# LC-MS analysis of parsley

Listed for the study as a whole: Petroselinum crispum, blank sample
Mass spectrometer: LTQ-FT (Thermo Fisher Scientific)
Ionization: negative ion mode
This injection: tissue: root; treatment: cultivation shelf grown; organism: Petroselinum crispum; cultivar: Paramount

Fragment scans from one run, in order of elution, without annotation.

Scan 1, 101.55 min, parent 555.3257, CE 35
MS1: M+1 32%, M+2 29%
510.3557 = 100
537.4402 = 100
511.4594 = 84
498.3759 = 54
453.2218 = 43
541.0956 = 31
232.9843 = 25
536.5412 = 25
523.2863 = 25
538.3964 = 25
495.2720 = 24
383.8228 = 24
492.4098 = 21
509.1682 = 18
520.4669 = 18
469.6612 = 16
481.9849 = 16
212.9085 = 16

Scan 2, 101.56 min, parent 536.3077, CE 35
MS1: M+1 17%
518.5154 = 100
519.3067 = 99
490.3624 = 78
492.2029 = 73
521.5195 = 71
498.4728 = 71
517.4759 = 70
418.2701 = 48
491.3064 = 44
500.4838 = 43
417.3669 = 42
399.0789 = 23
482.2733 = 20
286.1671 = 16
346.1109 = 16
533.5347 = 16
474.0222 = 16
251.8586 = 14

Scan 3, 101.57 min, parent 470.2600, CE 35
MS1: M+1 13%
426.3578 = 100
451.3529 = 42
452.3501 = 32
341.2958 = 8
425.1878 = 7
453.5001 = 7

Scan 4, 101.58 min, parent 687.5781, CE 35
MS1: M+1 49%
641.6920 = 100
669.2177 = 5
643.5842 = 5
281.2637 = 5
432.9523 = 4
619.2470 = 3

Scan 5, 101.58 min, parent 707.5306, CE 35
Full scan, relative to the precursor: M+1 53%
653.4152 = 100
663.2474 = 65
689.1365 = 49
671.3622 = 32
645.1520 = 31
689.9697 = 25
477.5177 = 20
654.0529 = 19
648.1631 = 15
579.3135 = 15
437.5363 = 15
407.2307 = 14
661.1210 = 13
388.1887 = 12
674.3353 = 12
480.5051 = 11
545.5309 = 11
589.1531 = 10

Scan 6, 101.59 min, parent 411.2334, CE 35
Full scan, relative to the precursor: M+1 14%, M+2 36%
393.4184 = 100
339.3932 = 53
392.3792 = 39
366.6744 = 22
391.3820 = 18
367.3002 = 16
286.2957 = 12
374.9913 = 10
383.4437 = 9
395.3197 = 9
349.3963 = 7
321.7851 = 7
297.2672 = 7
265.0113 = 6
331.3542 = 5
352.9004 = 5
359.4133 = 5
231.0674 = 5

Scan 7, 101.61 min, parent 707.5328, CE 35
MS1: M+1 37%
653.4224 = 100
689.6314 = 62
671.3327 = 46
663.5306 = 34
649.6616 = 29
688.7880 = 21
644.8465 = 13
661.4976 = 13
690.5685 = 11
633.6846 = 10
517.4857 = 10
493.4461 = 10
589.2747 = 9
469.1736 = 8
467.1622 = 8
499.4214 = 7
561.7500 = 7
578.6143 = 7

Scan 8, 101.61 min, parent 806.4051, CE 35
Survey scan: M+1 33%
759.4546 = 100
760.4911 = 22
728.5660 = 14
762.4605 = 13
788.5976 = 9
772.3367 = 7
710.4495 = 6

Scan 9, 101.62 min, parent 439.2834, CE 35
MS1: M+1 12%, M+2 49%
423.4570 = 100
397.1982 = 79
259.1958 = 42
383.3878 = 38
395.3286 = 35
379.4264 = 30
396.3912 = 28
381.3684 = 26
425.2431 = 25
405.2718 = 25
380.2958 = 20
394.2411 = 19
227.1032 = 18
406.3544 = 15
387.3229 = 14
407.3055 = 13
377.2713 = 12
411.6508 = 11

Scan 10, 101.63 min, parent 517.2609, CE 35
463.4931 = 100
499.4186 = 13
473.3873 = 12
489.5146 = 8
481.2995 = 6
475.5540 = 4
502.3199 = 4
515.5248 = 3
471.3257 = 3

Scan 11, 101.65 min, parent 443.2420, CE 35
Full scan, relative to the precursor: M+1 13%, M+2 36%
407.4625 = 100
425.4066 = 94
387.4208 = 75
399.4651 = 48
424.2664 = 44
353.4386 = 35
415.7110 = 26
389.3942 = 24
335.2648 = 18
285.1764 = 13
367.3385 = 12
301.2466 = 11
277.3238 = 11
411.2652 = 10
369.1426 = 10
354.4220 = 10
235.0959 = 9
383.7301 = 9

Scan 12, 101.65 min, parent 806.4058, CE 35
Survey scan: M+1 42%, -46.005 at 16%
759.4653 = 100
762.4714 = 24
728.4506 = 19
760.5112 = 15
772.4315 = 13
788.4505 = 11
710.4584 = 6
754.3731 = 5
646.1950 = 4
564.4460 = 4
598.2829 = 3
602.5308 = 3

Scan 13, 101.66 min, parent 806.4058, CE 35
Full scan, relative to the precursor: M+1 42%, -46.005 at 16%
760.4488 = 100
763.5002 = 39
728.4755 = 36
773.3691 = 33
729.4792 = 29
789.5374 = 29
788.3956 = 29
762.5815 = 28
761.5084 = 19
710.5131 = 19
772.4800 = 16
711.5215 = 14
602.4495 = 12
744.7245 = 10
647.4510 = 9
754.4268 = 9
685.6305 = 8
513.3666 = 7

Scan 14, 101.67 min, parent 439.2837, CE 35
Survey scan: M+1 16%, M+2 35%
423.4120 = 100
397.3017 = 99
259.1687 = 77
394.9099 = 35
227.2263 = 28
413.3260 = 24
422.3265 = 24
369.2897 = 18
404.8783 = 17
398.1580 = 15
393.2430 = 15
435.1463 = 13
426.4378 = 13
201.2125 = 10
379.8604 = 10
425.2756 = 10
289.1295 = 9
405.6704 = 9

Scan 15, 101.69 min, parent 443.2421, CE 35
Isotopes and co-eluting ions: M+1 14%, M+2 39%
407.3560 = 100
353.2981 = 37
399.4047 = 28
425.3245 = 27
387.2394 = 15
424.4397 = 14
260.2719 = 10
438.4445 = 10
293.1229 = 9
337.3734 = 9
406.1691 = 8
334.9882 = 8
228.2900 = 7
161.0064 = 7
375.4132 = 6
397.2780 = 6
385.4593 = 6
242.2408 = 6

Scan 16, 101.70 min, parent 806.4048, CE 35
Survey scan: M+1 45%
760.4055 = 100
763.4781 = 60
762.4946 = 51
728.4836 = 34
773.5157 = 31
729.6464 = 30
772.4361 = 26
711.4813 = 24
789.4976 = 22
788.4762 = 19
761.8870 = 17
710.4520 = 16
745.4480 = 13
755.5488 = 12
646.3663 = 11
641.4165 = 9
761.2396 = 8
518.5972 = 7

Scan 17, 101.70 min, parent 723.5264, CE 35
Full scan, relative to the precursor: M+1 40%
705.1720 = 100
387.3608 = 80
706.0065 = 67
255.3225 = 61
678.6530 = 58
679.4462 = 53
687.9984 = 51
701.9861 = 36
315.2614 = 35
677.6082 = 33
297.2705 = 32
685.4207 = 31
704.2654 = 28
695.6935 = 24
466.5483 = 24
691.4352 = 22
669.4942 = 18
279.2980 = 18

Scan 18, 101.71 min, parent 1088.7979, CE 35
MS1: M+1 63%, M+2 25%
1043.7681 = 100
758.7053 = 32
1042.7283 = 26
758.0269 = 19
712.5505 = 13
713.7190 = 12
728.0681 = 12
849.6840 = 8
834.6887 = 7
919.4395 = 7
699.4718 = 6
1073.0112 = 6
1027.7317 = 6
1001.8174 = 6
790.0959 = 4
523.4868 = 4
759.8776 = 4
987.5386 = 3

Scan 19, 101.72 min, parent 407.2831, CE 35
389.3651 = 100

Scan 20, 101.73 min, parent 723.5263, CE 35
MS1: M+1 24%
705.4835 = 100
679.2814 = 76
625.3005 = 66
669.6251 = 59
391.2668 = 50
687.2540 = 47
513.7417 = 37
297.1721 = 30
255.2647 = 30
676.8714 = 29
484.5162 = 28
643.8847 = 26
315.2712 = 25
463.4077 = 22
629.5838 = 22
708.7454 = 22
688.8414 = 18
352.3270 = 18

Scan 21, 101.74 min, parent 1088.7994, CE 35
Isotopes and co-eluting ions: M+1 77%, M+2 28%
1043.6960 = 100
759.3193 = 25
1042.8925 = 15
1071.0879 = 13
1001.1364 = 10
835.1591 = 8
838.4209 = 8
713.2676 = 5
508.6585 = 4
758.5025 = 4
863.8821 = 3

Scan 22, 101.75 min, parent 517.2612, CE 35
463.4477 = 100
499.4119 = 30
475.3914 = 20
473.3480 = 14
501.5258 = 10
489.3731 = 8
448.3843 = 7
502.4901 = 6
245.1876 = 6
457.4883 = 5
490.1097 = 5
497.7158 = 5
295.2339 = 4
471.6851 = 4
267.2642 = 4
353.3326 = 4
195.1753 = 4
445.6870 = 3

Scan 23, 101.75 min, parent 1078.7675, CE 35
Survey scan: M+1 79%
750.5775 = 100
749.5925 = 19
748.5277 = 10
1062.2594 = 7
1064.7626 = 4

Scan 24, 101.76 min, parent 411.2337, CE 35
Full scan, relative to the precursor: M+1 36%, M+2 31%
339.3879 = 100
392.4504 = 93
367.2942 = 54
391.3527 = 31
390.3753 = 25
357.2292 = 22
383.4532 = 16
366.3075 = 12
375.2601 = 10
263.2866 = 7
327.2396 = 6
373.2241 = 5
241.2286 = 5
337.1220 = 5
286.0236 = 5
267.1716 = 5
294.1682 = 4
353.1758 = 4

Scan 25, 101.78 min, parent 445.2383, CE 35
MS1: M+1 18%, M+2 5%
381.1298 = 100
408.1724 = 18
401.4055 = 17
407.4062 = 16
399.8008 = 13
426.7615 = 11
409.4829 = 10
400.7879 = 7
413.3206 = 7
353.2256 = 5
249.0806 = 5
429.2784 = 4
416.3708 = 4
180.0723 = 4
383.4140 = 4

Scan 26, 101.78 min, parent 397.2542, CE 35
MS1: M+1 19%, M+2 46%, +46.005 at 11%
379.3364 = 100
325.4005 = 83
245.2632 = 79
353.4215 = 53
351.3862 = 18
369.1634 = 13
361.2758 = 12
339.2624 = 12
310.9578 = 8
380.3332 = 7
227.0679 = 7
297.1761 = 7
271.1351 = 5
221.0597 = 5
352.3567 = 5
228.9399 = 4
272.1407 = 4
382.3549 = 4

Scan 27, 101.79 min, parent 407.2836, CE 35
389.3903 = 100

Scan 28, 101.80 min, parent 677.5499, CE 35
634.5373 = 100
502.4924 = 34
660.6564 = 32
659.7852 = 20
632.0971 = 13
646.5558 = 11
602.6993 = 10
561.7173 = 10
633.6573 = 9
501.6953 = 9
584.4598 = 9
615.4034 = 8
519.5742 = 8
616.7977 = 8
562.8627 = 7
579.6102 = 7
614.6448 = 6
597.4155 = 6

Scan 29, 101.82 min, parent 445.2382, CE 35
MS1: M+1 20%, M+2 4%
381.1244 = 100
401.4146 = 37
407.3971 = 21
408.2992 = 10
399.0564 = 9
339.6941 = 8
353.3575 = 8
356.3279 = 7
388.3744 = 7
377.4380 = 6
439.3894 = 6
426.2237 = 6
295.0899 = 5
409.4515 = 5
385.3465 = 5
441.3052 = 4
389.4681 = 4
271.0298 = 4

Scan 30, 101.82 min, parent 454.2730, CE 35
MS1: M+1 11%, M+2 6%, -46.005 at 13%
408.3731 = 100
407.3465 = 24
436.1067 = 4

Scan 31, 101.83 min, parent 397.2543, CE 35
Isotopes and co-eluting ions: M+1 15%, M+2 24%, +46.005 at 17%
325.3812 = 100
353.1994 = 75
379.2959 = 55
335.4162 = 20
313.2937 = 16
270.9476 = 16
337.4060 = 12
369.3625 = 10
361.1901 = 9
355.4001 = 9
322.7924 = 8
379.9347 = 8
377.4597 = 6
351.3551 = 6
393.3863 = 6
209.2184 = 6
269.2860 = 6
311.3571 = 6

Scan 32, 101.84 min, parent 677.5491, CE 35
633.4775 = 100
659.4500 = 70
501.1797 = 50
533.4023 = 18
532.3597 = 12
641.5865 = 11
631.5570 = 10
505.5919 = 10
587.1605 = 9
615.5294 = 9
549.3187 = 9
531.5494 = 8
620.1489 = 8
583.4717 = 8
479.4499 = 6
601.5651 = 5
467.4935 = 5
623.4039 = 5

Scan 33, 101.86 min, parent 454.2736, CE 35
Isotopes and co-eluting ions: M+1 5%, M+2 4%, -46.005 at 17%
408.3510 = 100
407.4176 = 16
435.9250 = 6

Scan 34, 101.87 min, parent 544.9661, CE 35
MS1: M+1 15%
481.0349 = 100
499.3051 = 39
500.3489 = 24
527.3846 = 20
501.3261 = 11
503.4557 = 9
516.1869 = 7
526.3613 = 6
516.9028 = 5
462.5259 = 4
341.3303 = 4
468.5475 = 3

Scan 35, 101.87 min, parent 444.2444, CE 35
400.3750 = 100
399.3384 = 71
387.3062 = 59
425.4071 = 49
388.2361 = 29
365.3975 = 24
408.3427 = 20
437.2639 = 20
327.2750 = 20
167.2033 = 19
398.0454 = 19
358.3275 = 19
416.1487 = 17
332.0007 = 16
354.3828 = 15
329.7669 = 15
381.3435 = 14
407.4603 = 13

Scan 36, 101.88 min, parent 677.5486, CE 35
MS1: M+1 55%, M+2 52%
633.5220 = 100
615.4514 = 20
659.4468 = 16
533.6148 = 15
641.5067 = 14
581.4915 = 14
660.4166 = 13
603.7249 = 12
561.4063 = 12
551.4075 = 11
433.2389 = 11
639.5112 = 11
297.2348 = 10
559.5299 = 9
393.4224 = 8
643.5235 = 8
335.4156 = 7
453.5499 = 7

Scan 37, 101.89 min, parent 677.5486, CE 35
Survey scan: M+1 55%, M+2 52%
634.6122 = 100
660.5699 = 56
632.3823 = 44
616.4590 = 31
633.2027 = 25
501.6673 = 19
661.3309 = 19
642.7587 = 18
598.1905 = 15
413.3651 = 14
548.5260 = 14
636.7452 = 13
590.1782 = 13
622.3583 = 12
528.2384 = 11
593.9719 = 11
404.2815 = 11
420.3044 = 10

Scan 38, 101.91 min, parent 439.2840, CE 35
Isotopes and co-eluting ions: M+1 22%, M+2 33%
421.3034 = 100
395.2898 = 30
393.3370 = 17
422.4090 = 15
381.1330 = 13
367.2118 = 10
269.3334 = 7
403.3043 = 7
383.1913 = 7
404.4054 = 7
380.3609 = 7
359.4130 = 6
336.3710 = 5
351.6662 = 5
387.3633 = 4

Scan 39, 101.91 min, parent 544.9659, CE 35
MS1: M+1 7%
481.0873 = 100
499.2288 = 35
500.3343 = 31
501.4443 = 12
526.7299 = 12
498.3340 = 10
527.4420 = 9
391.4755 = 6
513.5537 = 5
443.2307 = 4
491.5765 = 4
528.3886 = 4
456.0965 = 3
268.9856 = 3

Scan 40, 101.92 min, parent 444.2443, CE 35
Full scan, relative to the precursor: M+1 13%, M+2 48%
400.4327 = 100
399.3853 = 69
408.3002 = 43
425.4850 = 39
387.3727 = 38
426.3291 = 14
327.3206 = 13
427.4769 = 13
340.0547 = 13
323.3758 = 12
354.1491 = 9
388.4778 = 9
353.3977 = 9
368.1715 = 8
407.2906 = 7
413.2652 = 7
372.2942 = 6
382.7965 = 6

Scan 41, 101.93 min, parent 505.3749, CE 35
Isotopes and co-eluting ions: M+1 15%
459.5508 = 100
487.3003 = 20
461.4841 = 11
367.2593 = 9
488.0098 = 7
476.8594 = 6
351.1138 = 6
460.8122 = 5
443.3904 = 5
490.5336 = 4
441.4715 = 3
469.4212 = 3

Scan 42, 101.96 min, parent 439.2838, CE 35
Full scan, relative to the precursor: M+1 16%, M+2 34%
421.4519 = 100
394.9097 = 31
393.3641 = 16
420.4603 = 14
379.3905 = 13
359.3979 = 13
424.3300 = 10
241.9045 = 10
422.4987 = 10
403.2374 = 8
309.3435 = 8
401.2884 = 7
268.9761 = 7
405.1289 = 7
409.3477 = 6
325.1321 = 5
349.3243 = 5
357.2035 = 5

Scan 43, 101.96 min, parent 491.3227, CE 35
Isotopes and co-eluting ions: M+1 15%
473.3524 = 100
447.3165 = 72
455.2728 = 60
475.4245 = 42
472.3255 = 24
337.3583 = 23
456.2217 = 20
445.3393 = 19
270.3062 = 16
227.1698 = 14
411.4849 = 14
403.3191 = 13
474.3330 = 13
463.2975 = 10
255.2880 = 9
449.3627 = 9
307.1664 = 8
459.2861 = 7

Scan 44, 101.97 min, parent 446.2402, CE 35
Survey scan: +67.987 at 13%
431.4685 = 100
402.4129 = 65
381.8225 = 46
429.2633 = 43
410.1711 = 37
427.3932 = 34
428.4308 = 33
401.4394 = 32
193.9355 = 24
408.3482 = 23
386.2566 = 23
390.7076 = 19
443.4468 = 19
207.8997 = 17
419.4581 = 17
378.6549 = 16
417.2962 = 16
276.1307 = 10

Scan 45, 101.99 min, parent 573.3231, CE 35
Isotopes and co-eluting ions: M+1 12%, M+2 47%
519.4642 = 100
555.5981 = 4

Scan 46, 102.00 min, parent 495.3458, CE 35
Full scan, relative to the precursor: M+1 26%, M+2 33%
431.0063 = 100
477.2639 = 55
479.3321 = 27
478.4849 = 21
480.2207 = 11
435.3077 = 6
459.3336 = 6
448.5123 = 5
240.9744 = 5
450.8798 = 4
436.7931 = 4
467.6842 = 4
243.0536 = 3
449.7061 = 3

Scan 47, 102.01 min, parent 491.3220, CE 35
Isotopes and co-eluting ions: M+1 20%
473.3712 = 100
447.0074 = 45
475.5157 = 43
455.4146 = 32
357.4104 = 31
474.3732 = 30
459.4594 = 15
407.3299 = 12
337.3943 = 11
311.3463 = 10
447.8944 = 10
435.4232 = 9
270.1509 = 8
417.3425 = 7
448.8919 = 7
445.5020 = 6
456.1182 = 6
185.0880 = 6

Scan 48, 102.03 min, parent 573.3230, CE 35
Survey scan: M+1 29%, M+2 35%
519.4410 = 100
555.6771 = 5
529.3582 = 4

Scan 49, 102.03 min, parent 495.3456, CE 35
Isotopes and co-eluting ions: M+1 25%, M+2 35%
431.1551 = 100
477.3187 = 54
479.3821 = 21
480.3022 = 12
433.6726 = 10
451.4590 = 8
478.3604 = 6
240.8766 = 6
434.7692 = 6
493.7111 = 4
449.0067 = 4
452.2161 = 3
313.2807 = 3

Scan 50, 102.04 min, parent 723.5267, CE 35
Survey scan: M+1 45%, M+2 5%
706.6291 = 100
387.4019 = 70
693.4857 = 65
316.2032 = 61
620.1790 = 60
705.5449 = 59
388.3942 = 51
460.4417 = 50
670.7695 = 50
315.0291 = 49
686.2804 = 48
688.2752 = 44
572.6136 = 43
625.1679 = 41
652.5554 = 38
622.4648 = 38
679.9412 = 35
602.1360 = 34

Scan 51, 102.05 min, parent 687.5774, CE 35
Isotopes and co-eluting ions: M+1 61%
642.7139 = 100
581.0995 = 13
643.8545 = 6
653.4770 = 6
670.1489 = 6
645.1678 = 6
670.9323 = 5
641.3855 = 4
364.4128 = 4
590.7868 = 4
604.4620 = 4
630.9172 = 4

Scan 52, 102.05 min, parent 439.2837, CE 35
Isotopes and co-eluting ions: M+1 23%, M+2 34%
259.3230 = 100
423.3942 = 72
397.2469 = 61
227.1262 = 27
209.1582 = 23
387.2823 = 19
379.3065 = 18
422.4438 = 17
155.0878 = 13
395.2469 = 13
413.4937 = 9
381.8085 = 9
403.3413 = 7
399.1856 = 6
435.3329 = 6
329.1920 = 6
369.3340 = 5
253.1019 = 5

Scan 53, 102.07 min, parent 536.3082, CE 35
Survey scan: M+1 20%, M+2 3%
521.5489 = 100
491.5710 = 68
518.5090 = 61
519.5411 = 53
517.5074 = 41
498.4322 = 28
531.5409 = 25
462.5582 = 25
464.5533 = 20
508.2628 = 16
499.7377 = 16
242.9252 = 14
390.3279 = 14
367.0905 = 14
255.1525 = 13
260.1978 = 13
375.3619 = 11
536.3109 = 11

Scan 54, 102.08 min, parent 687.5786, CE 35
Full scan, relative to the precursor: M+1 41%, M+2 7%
641.6270 = 100
669.4960 = 8
280.2507 = 7
627.4310 = 5
618.7478 = 4
279.1349 = 4
626.2704 = 4
607.4413 = 3

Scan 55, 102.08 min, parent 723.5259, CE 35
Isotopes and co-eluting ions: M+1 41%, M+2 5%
706.5004 = 100
688.5269 = 91
689.4956 = 77
401.3524 = 60
316.3407 = 57
701.4672 = 54
315.1550 = 46
435.2099 = 45
584.4543 = 40
388.4703 = 37
602.3514 = 35
707.2149 = 33
661.0283 = 30
704.8367 = 30
438.2276 = 29
616.2297 = 27
476.3981 = 24
475.7098 = 24

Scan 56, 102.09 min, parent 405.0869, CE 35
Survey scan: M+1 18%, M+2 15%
387.3362 = 100
223.2200 = 92
277.2174 = 27
303.1136 = 26
323.1094 = 17
221.0421 = 14
388.3613 = 9
239.0760 = 9
325.1226 = 7
181.0370 = 6
389.4423 = 6

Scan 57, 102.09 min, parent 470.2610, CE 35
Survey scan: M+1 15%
426.2221 = 100
451.3682 = 32
452.4447 = 30
453.2137 = 13
341.1691 = 5
427.0191 = 4

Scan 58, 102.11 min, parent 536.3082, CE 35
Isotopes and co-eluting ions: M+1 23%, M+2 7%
521.3879 = 100
500.4090 = 97
498.3250 = 84
492.7983 = 56
519.7092 = 40
518.4064 = 38
392.2314 = 35
337.2546 = 29
507.6689 = 29
460.5351 = 21
517.4874 = 18
260.1954 = 16
408.3297 = 16
283.0819 = 16
468.3735 = 14
333.3503 = 13
324.1455 = 13
490.3072 = 11

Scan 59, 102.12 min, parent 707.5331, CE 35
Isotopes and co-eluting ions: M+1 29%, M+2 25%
299.2740 = 100
653.5157 = 62
688.8289 = 48
671.2180 = 30
689.6666 = 23
663.2580 = 21
644.9554 = 15
493.5851 = 13
690.3800 = 11
589.0499 = 11
664.5167 = 10
661.9029 = 10
473.5043 = 9
359.3921 = 8
660.9738 = 8
651.3354 = 8
691.8521 = 7
619.7761 = 7

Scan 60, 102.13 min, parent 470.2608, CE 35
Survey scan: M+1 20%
426.3152 = 100
451.3236 = 48
452.4379 = 29
453.3394 = 10
341.2857 = 8
455.3014 = 4
409.3770 = 4
389.4085 = 3
371.2106 = 3
441.3107 = 3
